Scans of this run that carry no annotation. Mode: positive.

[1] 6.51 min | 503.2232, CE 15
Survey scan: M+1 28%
126.971 60
139.983 51
187.036 47
189.165 56
195.070 211
199.022 70
327.157 78
329.135 999
329.208 764
330.139 230
330.215 154
331.116 95
331.222 138
383.353 47

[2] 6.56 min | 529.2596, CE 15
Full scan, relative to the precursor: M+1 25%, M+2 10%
105.069 353
199.022 762
205.077 274
212.088 262
271.160 274
315.145 274
353.073 250
353.194 329
353.224 944
354.227 250
355.183 426
355.190 999
355.207 442
374.247 262

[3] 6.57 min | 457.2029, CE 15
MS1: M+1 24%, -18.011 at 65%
136.990 666
143.084 519
156.095 679
221.138 719
281.148 506
283.191 858
284.006 959
297.111 719
301.099 506
333.057 999
374.370 519
378.062 708
414.478 893
441.142 666

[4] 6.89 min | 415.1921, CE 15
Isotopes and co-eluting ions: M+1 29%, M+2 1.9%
111.042 15
117.068 12
175.103 13
176.118 14
185.130 13
217.158 21
225.167 15
239.097 23
239.161 999
240.165 133
324.126 10
339.411 10
399.327 11
415.190 150

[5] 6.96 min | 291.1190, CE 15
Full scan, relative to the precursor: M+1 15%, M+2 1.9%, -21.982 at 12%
121.099 542
125.058 542
127.055 514
145.099 614
159.115 999
172.986 514
178.028 485
189.167 628
209.101 585
217.270 614
237.078 542
244.213 614
255.206 601
255.214 486

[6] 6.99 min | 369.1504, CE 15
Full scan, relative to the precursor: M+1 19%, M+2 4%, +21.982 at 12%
103.057 999
108.083 614
124.087 486
132.902 508
143.083 488
147.082 596
161.060 543
192.010 596
209.172 508
239.107 596
285.153 806
289.149 789
312.848 491
336.292 526

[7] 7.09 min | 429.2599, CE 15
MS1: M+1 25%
136.989 346
143.086 692
145.101 461
159.082 461
196.986 384
237.078 673
294.140 461
311.114 509
348.372 355
353.983 375
373.139 461
389.175 346
397.307 596
429.257 999

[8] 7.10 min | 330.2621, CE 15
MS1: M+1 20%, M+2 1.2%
127.980 500
131.086 539
143.086 999
162.135 500
174.034 817
175.104 939
179.044 739
203.071 699
203.105 799
212.145 559
271.189 579
311.095 939
311.163 639
330.258 581

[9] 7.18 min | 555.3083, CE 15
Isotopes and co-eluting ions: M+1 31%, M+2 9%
142.939 846
158.902 364
203.946 491
264.843 519
283.247 337
339.226 409
361.240 309
381.262 350
436.281 876
445.913 309
479.329 400
487.184 376
509.223 308
555.300 999

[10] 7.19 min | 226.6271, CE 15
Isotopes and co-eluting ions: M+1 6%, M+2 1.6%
118.053 853
129.072 738
142.073 463
143.086 950
145.076 682
156.089 585
166.960 536
179.088 731
187.134 633
193.103 512
206.225 609
209.125 658
211.057 999
212.234 780

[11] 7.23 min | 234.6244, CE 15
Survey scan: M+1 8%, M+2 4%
102.051 444
121.102 999
123.047 723
129.067 369
135.077 416
149.058 400
150.100 385
151.921 459
157.099 431
176.065 431
176.079 339
205.033 431
208.124 554
209.147 354

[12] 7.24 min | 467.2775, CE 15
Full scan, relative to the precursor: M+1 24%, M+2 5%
158.093 485
167.040 500
183.014 426
254.145 646
259.914 426
261.142 411
263.092 691
291.190 999
291.223 543
293.203 447
293.210 596
349.248 749
383.173 955
409.131 646

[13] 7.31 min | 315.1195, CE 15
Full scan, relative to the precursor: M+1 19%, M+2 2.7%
119.086 678
128.061 500
140.915 719
160.844 480
169.102 460
191.038 460
191.077 999
198.091 639
203.103 420
221.997 939
227.109 460
275.139 539
288.131 719
297.888 519

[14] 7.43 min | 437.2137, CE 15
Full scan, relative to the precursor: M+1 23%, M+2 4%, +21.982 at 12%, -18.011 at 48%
122.947 462
123.118 833
136.045 389
147.117 555
161.042 444
183.052 999
205.121 574
220.876 574
253.021 592
267.148 462
325.185 518
336.322 426
351.040 980
407.186 759

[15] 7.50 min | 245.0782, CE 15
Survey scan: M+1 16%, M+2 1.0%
118.065 487
118.953 584
128.062 538
131.085 640
137.085 487
144.991 461
145.101 999
149.931 615
165.112 410
172.893 384
202.094 692
203.103 615
219.096 359

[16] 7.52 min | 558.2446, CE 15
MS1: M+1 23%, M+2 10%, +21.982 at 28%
142.938 263
205.051 152
329.974 124
345.149 92
366.234 142
438.297 999
439.301 395
440.306 176
460.278 415
463.296 92
478.288 142
509.251 89
516.986 102
558.242 134

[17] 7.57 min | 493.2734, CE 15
139.973 132
246.896 121
288.930 155
305.041 101
317.248 109
319.223 151
319.231 118
379.149 101
391.171 179
419.200 109
474.245 113
475.257 132
475.270 332
493.278 999

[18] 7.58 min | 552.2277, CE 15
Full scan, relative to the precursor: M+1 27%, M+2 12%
118.971 500
142.937 717
181.017 586
189.014 516
308.911 652
322.823 478
345.190 478
367.113 999
375.250 756
395.223 652
411.310 521
433.023 608
492.056 521
511.205 673

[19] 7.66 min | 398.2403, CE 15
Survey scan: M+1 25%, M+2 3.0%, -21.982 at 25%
398.240 999

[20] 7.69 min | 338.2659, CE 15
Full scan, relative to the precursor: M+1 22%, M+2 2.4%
110.942 351
142.929 370
145.986 999
187.147 389
187.227 370
196.078 647
198.087 740
232.997 407
241.897 370
296.868 518
297.911 426
306.071 370
322.043 518
329.218 629

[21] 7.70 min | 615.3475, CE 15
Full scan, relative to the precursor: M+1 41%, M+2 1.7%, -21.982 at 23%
218.957 937
338.737 812
417.115 812
432.104 812
439.965 749
444.231 624
445.305 624
446.000 999
476.471 999
476.714 655
489.685 687
519.301 624
573.914 812
577.858 718

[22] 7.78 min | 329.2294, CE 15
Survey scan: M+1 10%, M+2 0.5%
119.096 508
131.085 377
133.981 377
140.962 229
151.120 491
156.175 426
212.823 442
215.848 295
255.096 999
255.256 295
259.103 262
287.130 442
325.381 328
329.228 770

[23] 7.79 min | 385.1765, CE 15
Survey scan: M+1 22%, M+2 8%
105.070 380
125.968 380
139.997 239
140.958 369
147.119 324
175.017 999
185.884 402
226.044 271
231.081 217
299.157 217
300.808 337
305.801 239
331.124 945
385.173 285

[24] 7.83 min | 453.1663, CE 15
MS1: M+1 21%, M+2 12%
136.993 100
198.145 126
215.224 107
222.023 92
222.910 100
272.930 92
276.829 176
281.149 999
292.321 172
300.364 138
302.842 134
394.915 111
443.047 165
453.170 440

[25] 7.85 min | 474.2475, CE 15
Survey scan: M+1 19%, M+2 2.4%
183.096 31
186.045 31
187.109 32
244.122 31
265.002 37
271.108 33
274.894 46
290.175 53
361.682 66
375.196 43
407.415 48
412.077 60
419.220 84
474.247 999

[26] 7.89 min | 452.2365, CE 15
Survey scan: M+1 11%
154.970 803
171.063 565
180.103 456
290.246 521
308.152 999
315.100 565
378.795 543
380.124 695
386.186 825
387.174 695
409.027 521
409.276 478
426.268 543
452.240 586

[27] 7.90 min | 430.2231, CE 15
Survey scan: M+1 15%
105.071 752
145.101 999
201.165 793
245.872 668
256.210 522
256.883 522
263.130 543
308.110 543
319.876 543
328.156 731
362.279 731
367.084 584
379.292 605
412.883 605

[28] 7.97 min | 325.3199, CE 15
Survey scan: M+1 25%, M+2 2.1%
112.096 122
128.952 108
173.070 196
173.822 237
216.811 129
244.824 103
245.068 83
281.292 475
283.151 77
283.292 175
307.853 201
322.724 88
325.320 999

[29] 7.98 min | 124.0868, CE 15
118.514 745
124.085 999

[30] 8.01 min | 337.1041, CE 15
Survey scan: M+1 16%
100.869 96
220.953 91
250.764 145
272.724 91
274.822 94
290.176 101
296.996 110
297.982 94
317.922 91
319.958 215
325.958 150
328.964 152
329.704 101
337.104 999

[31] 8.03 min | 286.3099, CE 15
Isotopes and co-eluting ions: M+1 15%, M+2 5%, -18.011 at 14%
142.896 269
154.080 519
159.114 480
160.898 384
163.919 480
188.013 307
194.870 999
213.150 288
237.150 442
269.192 538
286.307 269

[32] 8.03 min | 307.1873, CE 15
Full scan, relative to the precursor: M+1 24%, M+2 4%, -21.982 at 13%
120.081 999
129.073 925
133.104 814
181.101 740
191.071 888
268.863 703
307.184 962

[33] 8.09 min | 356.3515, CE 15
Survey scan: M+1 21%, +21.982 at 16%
158.109 129
165.874 178
172.119 135
221.156 202
281.787 196
282.274 208
282.281 154
294.315 251
317.135 135
324.366 196
327.655 141
331.849 294
340.165 129
356.353 999

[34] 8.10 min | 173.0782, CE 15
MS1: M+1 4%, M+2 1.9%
117.067 555
133.104 999
144.078 333
159.068 511
159.099 422

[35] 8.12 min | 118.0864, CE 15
106.066 999

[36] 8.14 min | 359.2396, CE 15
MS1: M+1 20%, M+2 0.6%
131.882 66
163.882 60
165.023 39
227.990 55
238.069 55
258.989 36
300.203 33
314.353 33
318.012 40
328.778 34
341.171 53
344.850 34
351.826 36
359.238 999

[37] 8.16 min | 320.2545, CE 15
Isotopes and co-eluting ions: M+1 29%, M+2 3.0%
155.952 414
180.876 390
191.152 463
192.145 560
217.147 828
223.099 999
238.117 390
255.948 487
262.903 682
282.051 366
292.713 463
300.757 755

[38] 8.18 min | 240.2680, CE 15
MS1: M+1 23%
114.931 639
165.123 599
168.094 799
184.892 599
185.012 759
185.110 799
209.103 999
240.268 759

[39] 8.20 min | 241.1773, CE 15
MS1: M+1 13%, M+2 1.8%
107.870 385
119.871 302
130.149 302
137.097 302
138.121 330
159.826 999
187.922 613
196.143 368
203.128 452
209.769 358
210.953 339
217.034 373
227.093 311
231.855 386

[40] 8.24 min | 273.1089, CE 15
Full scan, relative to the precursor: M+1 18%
148.125 282
156.062 301
172.119 412
174.126 301
189.110 476
196.042 365
199.101 507
244.092 999

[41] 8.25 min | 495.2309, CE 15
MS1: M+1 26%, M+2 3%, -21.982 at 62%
120.045 567
125.003 999
155.068 918
222.045 945
240.920 621
288.150 594
322.863 540
323.868 999
359.155 540
376.212 729
377.980 648
380.231 621
392.725 864
495.228 837

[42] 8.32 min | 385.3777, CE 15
202.882 239
215.029 391
264.860 206
297.277 315
310.295 239
310.309 751
310.316 236
313.270 261
324.325 999
325.331 576
326.835 239
327.071 304
366.824 337
368.002 217

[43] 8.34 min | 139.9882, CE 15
104.007 583
105.888 999
106.912 666
108.984 888
109.050 527
116.874 666
119.106 527
125.046 916
126.048 749
126.941 638
127.018 583
129.100 638
129.954 831
130.947 416

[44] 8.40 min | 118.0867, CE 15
107.074 999
108.195 500

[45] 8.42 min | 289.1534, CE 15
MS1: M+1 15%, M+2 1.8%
117.871 728
162.966 576
185.142 830
202.063 813
215.826 830
219.756 605
222.188 626
235.181 660
245.031 914
250.007 677
270.847 999
271.265 643
280.160 593
282.798 593

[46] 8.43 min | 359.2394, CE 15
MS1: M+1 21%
112.989 10
120.090 12
132.132 11
136.046 19
164.928 18
174.130 35
194.028 16
202.936 11
254.910 11
268.300 999
269.302 195
292.209 11
359.238 161
359.245 67

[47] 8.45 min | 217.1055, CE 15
131.082 375
133.078 234
135.929 312
136.089 421
159.081 406
163.123 999
173.077 390
188.120 421

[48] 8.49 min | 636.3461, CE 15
126.066 57
259.113 65
280.268 47
331.168 59
334.861 60
459.255 56
463.314 63
471.244 56
485.385 63
488.786 56
541.344 71
545.018 47
632.104 72
636.347 999

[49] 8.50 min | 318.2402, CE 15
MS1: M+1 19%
121.026 580
130.046 651
163.069 560
184.884 749
213.803 999
261.113 968
302.148 437
303.139 624

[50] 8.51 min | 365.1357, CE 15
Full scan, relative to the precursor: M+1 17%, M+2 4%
144.932 64
173.103 179
184.887 88
202.973 124
203.983 104
204.055 199
226.045 104
226.085 140
231.059 104
243.060 72
282.879 93
290.213 100
338.338 92
365.138 999

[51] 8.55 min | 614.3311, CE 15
266.827 24
275.156 28
301.163 21
396.254 21
419.224 20
428.840 19
447.392 21
469.858 17
499.924 27
503.732 22
549.395 19
553.357 26
580.345 30
614.329 999

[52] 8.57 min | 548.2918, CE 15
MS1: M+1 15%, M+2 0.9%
170.946 16
243.120 15
257.134 10
277.980 10
287.145 13
288.147 12
303.145 10
361.186 13
448.700 11
463.247 16
490.935 15
504.376 11
535.315 18
548.292 999

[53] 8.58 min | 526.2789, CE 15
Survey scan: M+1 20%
127.037 18
155.065 26
169.085 23
243.117 21
243.122 22
331.174 38
374.248 25
375.197 20
381.193 17
392.200 17
436.769 22
467.699 26
523.268 53
526.280 999

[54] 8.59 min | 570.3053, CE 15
164.919 403
242.840 346
284.267 500
320.856 403
324.087 442
344.839 672
358.110 442
366.138 999
388.918 596
404.813 365
436.770 365
441.193 538
458.861 365
570.299 977

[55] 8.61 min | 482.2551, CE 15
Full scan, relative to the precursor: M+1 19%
157.980 81
179.046 116
198.911 108
236.981 81
277.120 86
304.858 138
307.340 81
322.937 86
346.718 119
423.984 103
435.219 127
445.687 84
479.993 105
482.254 999

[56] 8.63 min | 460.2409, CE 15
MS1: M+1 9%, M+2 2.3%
212.141 693
241.884 469
274.138 550
314.821 469
330.828 489
370.805 999
371.245 530
382.198 591
383.965 489
427.298 652
433.696 489
441.142 469
441.853 673
450.033 550

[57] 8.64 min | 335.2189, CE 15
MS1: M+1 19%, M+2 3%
144.078 470
156.068 975
167.070 472
175.039 710
179.163 642
184.887 381
229.175 404
300.884 666
304.707 357
310.252 999
328.116 500
335.223 880

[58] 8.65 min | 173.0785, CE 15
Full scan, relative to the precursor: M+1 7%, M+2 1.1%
131.251 524
134.071 999
136.088 311
159.091 344

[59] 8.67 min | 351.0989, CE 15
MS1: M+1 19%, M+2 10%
121.975 999
137.137 865
181.856 626
192.997 790
220.120 671
245.160 939
258.966 626
259.755 924
285.891 745
299.747 671
300.718 865
301.787 655
315.759 790
331.057 611

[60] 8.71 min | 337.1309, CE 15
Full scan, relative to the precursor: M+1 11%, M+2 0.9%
154.970 681
196.109 482
278.190 551
295.169 482
310.170 965
322.228 999

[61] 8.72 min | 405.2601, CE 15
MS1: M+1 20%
153.963 205
160.113 287
179.975 657
184.884 315
212.052 246
224.029 192
311.730 219
322.818 219
351.156 287
389.287 192
405.259 999

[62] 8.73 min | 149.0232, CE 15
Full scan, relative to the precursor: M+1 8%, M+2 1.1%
111.032 723
122.086 999

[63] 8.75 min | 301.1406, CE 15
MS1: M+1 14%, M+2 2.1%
104.915 310
142.856 319
161.170 399
165.140 372
173.914 328
192.209 354
196.038 381
201.990 363
243.284 434
249.204 434
255.878 399
258.730 328
298.080 399
301.141 999

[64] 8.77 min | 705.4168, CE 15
252.876 52
281.951 41
355.179 79
400.175 53
505.117 35
549.082 69
584.207 34
592.040 66
598.478 122
656.071 47
663.360 65
683.893 76
687.713 35
705.418 999

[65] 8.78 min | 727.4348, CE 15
302.299 228
344.849 377
388.809 235
467.987 321
484.079 292
578.906 385
589.432 434
598.107 256
602.654 292
612.809 235
630.340 242
688.381 242
702.979 413
727.426 999

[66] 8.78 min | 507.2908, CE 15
104.072 935
108.012 638
110.930 765
135.029 999
170.963 680
183.060 680
304.856 766
305.251 553
310.066 638
411.681 616
412.054 765
422.431 638
435.721 829
485.107 659

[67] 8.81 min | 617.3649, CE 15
102.033 70
255.245 39
283.774 40
331.198 60
345.236 44
355.843 48
359.366 43
359.907 42
382.889 41
399.177 48
466.100 45
487.412 50
528.368 48
617.367 999

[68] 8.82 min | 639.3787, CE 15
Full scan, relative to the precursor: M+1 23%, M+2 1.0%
158.962 108
169.082 70
240.914 57
255.232 64
311.125 59
402.844 62
410.413 89
433.666 59
484.453 62
510.860 64
538.416 100
573.828 70
636.990 59
639.382 999

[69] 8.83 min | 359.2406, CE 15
105.074 122
147.116 103
163.878 91
184.893 97
210.952 158
227.032 170
227.143 64
248.203 79
282.870 122
298.190 122
299.189 70
335.189 79
359.237 999
359.245 229

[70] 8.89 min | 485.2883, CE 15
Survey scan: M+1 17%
165.069 41
202.167 41
245.908 39
274.806 42
275.892 46
332.918 69
335.381 36
340.678 39
355.671 36
359.202 36
381.447 44
472.328 38
472.486 43
485.288 999

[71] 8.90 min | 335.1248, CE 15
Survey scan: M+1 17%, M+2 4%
145.114 458
155.871 384
166.835 410
184.890 717
191.178 615
216.091 845
256.159 410
279.129 999
308.365 384

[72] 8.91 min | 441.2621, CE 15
184.888 48
202.049 31
208.072 33
217.082 37
222.905 45
227.202 31
240.920 41
243.120 29
293.210 27
301.163 39
329.896 27
331.164 58
364.832 42
441.262 999

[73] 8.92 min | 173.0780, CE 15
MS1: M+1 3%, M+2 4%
130.067 681
132.055 901
132.063 681
142.063 817
148.091 999

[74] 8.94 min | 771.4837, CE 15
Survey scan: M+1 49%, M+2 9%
107.057 6
179.023 7
398.371 6
455.664 6
563.111 6
588.521 6
594.840 6
673.227 7
682.859 6
684.284 7
685.375 15
723.393 8
749.314 6
771.483 999

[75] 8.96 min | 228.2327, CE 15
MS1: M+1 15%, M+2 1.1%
104.051 61
141.053 102
147.080 61
151.041 127
171.064 61
184.112 94
185.128 74
189.112 61
191.084 74
194.789 110
202.118 61
216.140 61
228.232 999

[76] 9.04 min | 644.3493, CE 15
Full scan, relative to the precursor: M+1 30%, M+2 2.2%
141.050 62
142.955 66
177.022 45
331.265 58
361.204 55
442.796 52
476.123 44
519.004 55
567.287 58
578.305 58
593.326 57
608.434 73
642.681 57
644.348 999

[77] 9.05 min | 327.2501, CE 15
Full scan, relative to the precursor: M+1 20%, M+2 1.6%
108.083 447
166.097 999
183.983 472
185.103 726
191.032 436
194.966 454
203.104 381
229.104 272
234.155 472
236.029 345
287.197 509
299.164 327
327.245 389
327.253 469

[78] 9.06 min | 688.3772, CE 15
102.978 635
128.954 999
184.067 590
184.891 487
191.010 820
266.936 487
302.841 590
341.018 692
370.689 667
418.810 513
465.721 539
580.710 846
603.243 949
644.762 718

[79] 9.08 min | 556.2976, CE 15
105.951 39
148.024 40
170.961 46
184.888 67
246.248 36
331.170 36
331.673 48
418.197 39
426.861 36
466.808 37
481.133 40
518.950 39
521.242 37
556.298 999

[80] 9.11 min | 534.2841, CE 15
128.955 384
149.044 309
262.902 267
267.097 267
300.882 275
315.177 300
331.895 250
380.227 409
395.288 492
463.098 467
467.912 375
469.393 275
527.053 300
534.278 999

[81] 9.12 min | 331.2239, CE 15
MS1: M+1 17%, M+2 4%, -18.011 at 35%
119.084 267
135.005 285
158.085 321
166.097 285
205.042 659
205.083 463
212.071 392
240.265 271
240.271 999
241.902 321
260.100 285
262.162 446
280.820 303
331.224 446

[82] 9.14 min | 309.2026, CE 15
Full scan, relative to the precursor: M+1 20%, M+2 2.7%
103.956 588
142.053 632
151.006 632
187.122 691
188.199 691
209.794 500
215.898 470
231.793 735
237.167 514
266.171 896
272.161 661
273.072 999
289.088 705
296.119 485

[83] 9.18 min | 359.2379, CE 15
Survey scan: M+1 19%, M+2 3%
103.055 37
149.109 26
158.030 25
184.890 34
203.068 30
225.122 26
292.866 27
301.137 32
315.139 30
326.965 44
331.105 41
342.167 56
345.242 30
359.238 999

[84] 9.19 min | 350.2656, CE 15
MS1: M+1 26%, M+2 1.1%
110.085 604
147.003 372
191.142 790
207.029 465
226.991 999
235.130 325
248.906 372
267.130 627
280.127 349

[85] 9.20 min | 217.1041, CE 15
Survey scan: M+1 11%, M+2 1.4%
116.060 254
121.076 390
130.068 694
131.069 457
149.109 406
158.098 457
160.077 350
161.097 339
162.092 440
162.137 271
174.132 796
177.046 271
201.040 254
217.103 999

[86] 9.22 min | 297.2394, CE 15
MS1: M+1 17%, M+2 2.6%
123.887 182
148.959 209
166.988 193
183.023 241
213.819 284
224.181 563
240.017 177
241.239 214
265.887 311
270.200 188
289.188 204
289.286 220
289.854 279
297.239 999

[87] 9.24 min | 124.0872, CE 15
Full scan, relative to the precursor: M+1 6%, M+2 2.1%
111.059 457
114.066 428
124.088 999

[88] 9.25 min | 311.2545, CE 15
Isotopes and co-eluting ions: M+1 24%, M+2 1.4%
118.900 480
136.048 500
137.104 365
148.090 442
149.020 634
155.087 461
165.067 557
180.027 442
184.887 653
268.135 442
271.171 365
278.044 595
286.799 461
311.252 999

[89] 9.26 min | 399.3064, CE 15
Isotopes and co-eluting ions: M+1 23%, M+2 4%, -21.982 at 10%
143.079 19
171.117 19
218.152 45
219.942 38
233.087 24
268.893 37
283.261 22
286.793 19
352.123 34
362.675 25
365.331 31
381.357 23
389.087 23
399.304 999

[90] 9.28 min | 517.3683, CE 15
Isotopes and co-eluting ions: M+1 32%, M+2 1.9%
112.998 14
168.947 18
192.929 14
217.962 14
315.919 17
352.108 14
434.221 14
443.086 19
443.533 15
483.739 15
490.832 17
492.657 15
499.186 16
517.369 999

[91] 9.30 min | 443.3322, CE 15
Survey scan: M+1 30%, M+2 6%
172.939 17
220.944 8
248.151 22
260.749 9
273.730 12
278.004 10
301.166 12
303.055 9
327.307 9
373.676 14
381.756 13
385.253 15
427.297 11
443.332 999

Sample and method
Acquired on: Waters SYNAPT G2-S
